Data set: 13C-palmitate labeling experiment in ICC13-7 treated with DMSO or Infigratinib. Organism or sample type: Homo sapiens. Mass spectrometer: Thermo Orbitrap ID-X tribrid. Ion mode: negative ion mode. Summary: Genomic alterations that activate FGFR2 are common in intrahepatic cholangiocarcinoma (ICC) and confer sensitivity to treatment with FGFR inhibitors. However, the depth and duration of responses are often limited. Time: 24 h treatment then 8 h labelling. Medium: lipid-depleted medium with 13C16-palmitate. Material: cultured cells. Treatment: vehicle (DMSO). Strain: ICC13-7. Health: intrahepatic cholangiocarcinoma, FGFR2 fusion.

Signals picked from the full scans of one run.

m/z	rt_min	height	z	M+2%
174.099	8.05	1.1e6	-	-
165.075	8.05	5.8e5	1	-
176.043	8.05	2.3e5	-	-
221.012	8.05	2.0e5	-	-
114.936	8.05	1.1e5	-	-
116.929	8.06	8.0e5	-	-
128.035	8.06	5.4e5	-	-
124.991	8.06	4.7e5	-	-
174.099	8.06	4.3e5	-	-
182.059	8.06	1.4e5	1	-
174.099	8.13	8.9e5	-	-
165.075	8.13	4.9e5	-	-
367.143	8.13	2.4e5	-	-
157.123	8.13	1.2e5	-	-
385.153	8.13	1.1e5	-	-
164.072	8.14	1.5e6	1	-
175.043	8.14	1.2e6	-	-
124.991	8.14	4.2e5	-	-
116.929	8.14	2.5e5	-	-
515.219	8.20	8.2e5	1	-
176.047	8.20	3.2e5	-	-
403.164	8.20	2.7e5	1	-
94.981	8.20	1.4e5	-	-
505.187	8.20	1.2e5	-	-
147.045	8.20	9.9e4	-	-
233.046	8.20	9.9e4	-	-
124.991	8.22	1.4e6	-	-
128.035	8.22	1.1e6	-	-
212.075	8.29	1.1e6	1	-
80.917	8.29	5.7e5	-	-
78.919	8.29	5.2e5	-	-
219.045	8.29	2.2e5	1	-
134.895	8.29	2.0e5	-	-
175.043	8.30	7.0e5	-	-
128.035	8.30	3.3e5	-	-
116.929	8.30	1.8e5	-	-
164.072	8.37	1.1e6	-	-
116.929	8.37	8.8e5	-	-
287.122	8.37	8.1e5	1	-
188.056	8.37	1.5e5	1	-
100.986	8.37	1.1e5	-	-
124.991	8.38	2.5e5	-	-
134.895	8.45	7.3e5	-	-
162.023	8.45	5.0e5	1	-
187.042	8.45	2.9e5	1	-
351.102	8.45	2.5e5	1	-
176.043	8.45	2.3e5	-	-
229.135	8.45	2.2e5	1	-
136.892	8.45	2.0e5	-	-
128.035	8.47	1.6e6	-	-
124.991	8.47	1.6e6	-	-
137.105	8.47	1.1e5	-	-
162.023	8.53	1.2e6	1	-
76.970	8.53	1.1e6	-	-
131.091	8.53	1.1e6	1	-
137.104	8.53	7.4e5	-	-
158.119	8.53	1.9e5	-	-
157.123	8.53	1.1e5	-	-
131.091	8.54	4.7e5	1	-
137.104	8.60	9.7e5	-	-
301.056	8.60	6.0e5	1	-
116.929	8.60	5.1e5	-	-
160.098	8.60	3.7e5	-	-
121.051	8.60	2.7e5	1	3
204.087	8.60	2.6e5	1	-
202.108	8.60	2.2e5	1	-
151.026	8.60	2.0e5	1	-
160.125	8.60	2.0e5	-	-
204.115	8.60	1.6e5	-	-
264.109	8.60	1.4e5	-	-
266.116	8.60	1.4e5	-	-
317.102	8.60	1.2e5	1	42
134.895	8.62	1.1e6	-	-
166.030	8.62	1.0e5	-	-
124.991	8.68	1.3e6	1	1
151.026	8.68	5.8e5	1	-
239.067	8.68	3.2e5	-	-
121.051	8.68	3.1e5	1	-
176.043	8.68	3.1e5	1	5
203.090	8.68	2.9e5	-	-
157.123	8.68	1.1e5	-	-
134.895	8.70	3.8e5	-	-
116.929	8.70	1.4e5	-	-
162.023	8.76	1.6e6	-	-
134.895	8.76	1.4e6	-	-
202.079	8.76	1.7e5	-	-
186.046	8.76	1.3e5	-	-
175.043	8.77	1.5e6	-	-
131.057	8.84	1.5e6	1	-
371.154	8.84	1.4e6	1	-
136.892	8.84	7.5e5	-	-
299.122	8.84	5.1e5	1	-
151.026	8.84	3.1e5	-	-
135.895	8.84	2.5e5	-	-
175.043	8.85	1.4e6	1	1
134.895	8.85	7.9e5	-	-
162.023	8.85	6.5e5	-	-
123.902	8.85	1.1e5	-	-
136.892	8.91	1.0e6	-	-
124.991	8.91	9.8e5	-	-
215.090	8.91	8.2e5	1	-
137.104	8.91	7.9e5	-	-
323.099	8.91	6.5e5	1	28
71.025	8.91	6.4e5	-	-
193.054	8.91	6.2e5	1	3
116.929	8.91	4.8e5	-	-
143.057	8.91	3.5e5	1	-
419.187	8.91	2.8e5	-	-
333.128	8.91	2.6e5	-	-
257.070	8.91	1.9e5	-	-
227.090	8.91	1.8e5	-	-
167.034	8.91	1.4e5	-	-
407.131	8.91	1.4e5	-	-
418.217	8.91	1.1e5	-	-
262.152	8.91	1.1e5	-	-
575.251	8.91	1.0e5	-	-
137.892	8.91	9.9e4	-	-
128.035	8.93	1.4e6	1	5
134.895	8.93	1.0e6	-	-
136.892	8.93	3.3e5	-	-
177.063	8.93	1.1e5	-	-
359.154	8.99	1.7e6	1	-
131.057	8.99	1.1e6	1	-
136.892	8.99	9.2e5	-	-
247.041	8.99	5.3e5	1	34
395.131	8.99	3.3e5	1	32
416.165	8.99	1.2e5	-	-
167.034	8.99	1.0e5	-	-
131.091	9.00	2.6e5	1	-
176.043	9.00	2.2e5	1	-
124.991	9.00	2.0e5	-	-
116.928	9.00	1.5e5	-	-
135.895	9.00	1.2e5	1	-
124.991	9.07	6.9e5	-	-
131.091	9.07	6.1e5	1	-
137.104	9.07	5.5e5	-	-
175.044	9.07	1.5e5	-	-
119.035	9.07	9.8e4	-	-
479.163	9.07	9.7e4	-	-
136.892	9.08	2.9e5	-	-
236.060	9.14	2.8e5	-	-
251.066	9.14	1.2e5	-	-
185.082	9.14	1.0e5	-	-
238.066	9.14	9.7e4	-	-
76.970	9.22	7.7e5	-	-
431.187	9.22	5.5e5	1	-
98.967	9.22	4.4e5	-	-
340.107	9.22	1.8e5	-	-
227.961	9.22	1.2e5	-	-
150.017	9.22	1.2e5	-	-
94.982	9.22	1.0e5	-	-
148.044	9.23	1.2e6	1	-
135.895	9.23	3.4e5	1	-
132.900	9.23	1.5e5	-	-
239.087	9.29	1.5e6	-	-
449.163	9.29	3.3e5	-	-
669.285	9.29	2.0e5	-	-
351.141	9.29	2.0e5	-	-
154.058	9.29	1.8e5	-	-
453.188	9.29	1.5e5	-	-
257.078	9.29	1.5e5	-	-
132.049	9.29	1.3e5	-	-
130.087	9.31	1.5e6	-	-
202.080	9.31	2.5e5	-	-
134.896	9.31	2.4e5	-	-
164.012	9.31	1.9e5	-	-
175.045	9.31	1.2e5	-	-
222.098	9.37	1.6e6	1	6
258.075	9.37	8.4e5	1	33
476.193	9.37	4.4e5	-	-
366.134	9.37	1.5e5	-	-
134.895	9.38	6.6e5	-	-
129.039	9.38	5.4e5	1	21
134.895	9.44	1.4e6	-	-
129.039	9.44	1.0e6	-	-
460.197	9.44	4.3e5	1	-
497.172	9.44	1.1e5	-	-
175.043	9.52	1.5e6	-	-
134.895	9.52	1.0e6	-	-
203.083	9.52	8.4e5	-	-
76.970	9.52	5.9e5	-	-
129.039	9.52	5.3e5	-	-
148.044	9.52	5.0e5	1	-
216.114	9.52	4.5e5	-	-
259.073	9.52	1.8e5	-	-
134.895	9.60	7.0e5	-	-
237.086	9.60	4.9e5	-	-
130.087	9.60	4.4e5	-	-
237.085	9.60	3.9e5	-	-
128.035	9.62	1.1e6	-	-
146.046	9.62	1.5e5	-	-
238.088	9.69	1.4e6	-	-
187.072	9.69	2.1e5	-	-
157.123	9.69	9.9e4	-	-
128.035	9.70	1.2e6	-	-
237.096	9.76	1.0e6	-	-
237.100	9.76	3.7e5	-	-
146.046	9.76	2.6e5	-	-
175.043	9.78	2.6e5	1	-
299.092	9.85	1.6e6	1	7
